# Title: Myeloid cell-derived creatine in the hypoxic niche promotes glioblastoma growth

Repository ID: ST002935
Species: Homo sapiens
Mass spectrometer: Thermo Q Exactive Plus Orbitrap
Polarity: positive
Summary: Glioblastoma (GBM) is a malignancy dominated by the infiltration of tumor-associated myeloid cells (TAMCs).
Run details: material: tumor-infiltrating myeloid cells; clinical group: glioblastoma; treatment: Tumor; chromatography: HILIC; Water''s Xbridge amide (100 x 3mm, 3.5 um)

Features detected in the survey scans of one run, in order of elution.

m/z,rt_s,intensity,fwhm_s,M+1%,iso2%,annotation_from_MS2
114.0662,97,1.8e6,8,-,-,
79.9897,99,3.4e6,9,-,-,
64.0159,102,1.1e6,11,-,-,
79.9897,106,3.4e6,24,-,-,
64.0159,108,1.1e6,21,-,-,
112.8956,110,3.3e5,15,-,-,
116.0705,112,9.4e5,7,-,-,
83.0603,118,1.6e7,26,5,-,
81.0447,118,7.1e6,53,4,-,
79.9897,118,3.5e6,31,3,-,
116.0705,118,1.0e6,14,-,-,
79.0290,118,5.0e5,21,-,-,
94.0525,118,2.8e5,75,-,-,
83.0603,131,1.5e7,13,0,-,
64.0159,131,1.1e6,25,-,-,
116.0705,131,1.0e6,29,-,-,
81.9878,131,3.2e5,19,-,-,
79.0291,133,4.8e5,23,-,-,
83.0603,145,1.5e7,45,5,-,
114.0662,145,1.9e6,17,-,-,
112.8956,145,3.5e5,36,-,-,
81.9878,145,3.1e5,42,-,-,
81.0447,150,6.0e6,9,-,-,
114.0662,152,1.9e6,18,-,-,
79.9897,158,3.2e6,19,-,-,
64.0159,158,1.1e6,14,-,-,
492.3236,160,3.7e6,7,31,5,
591.4030,160,9.8e5,7,38,-,
475.2967,160,3.6e5,7,40,-,
440.2673,162,3.2e5,8,18,-,Docusate; C20H38O7S [M+NH4]+
721.5054,166,1.9e6,8,47,12,
680.4785,166,1.6e6,8,44,13,
638.3359,166,7.2e5,8,-,-,
578.4080,166,6.4e5,6,-,-,
679.3620,166,5.6e5,8,-,-,
683.4610,166,3.4e5,6,43,-,
702.2117,166,3.1e5,6,71,-,
654.3310,168,7.9e6,7,38,8,
531.4078,168,4.0e6,7,33,4,
695.3569,168,1.5e6,7,33,9,
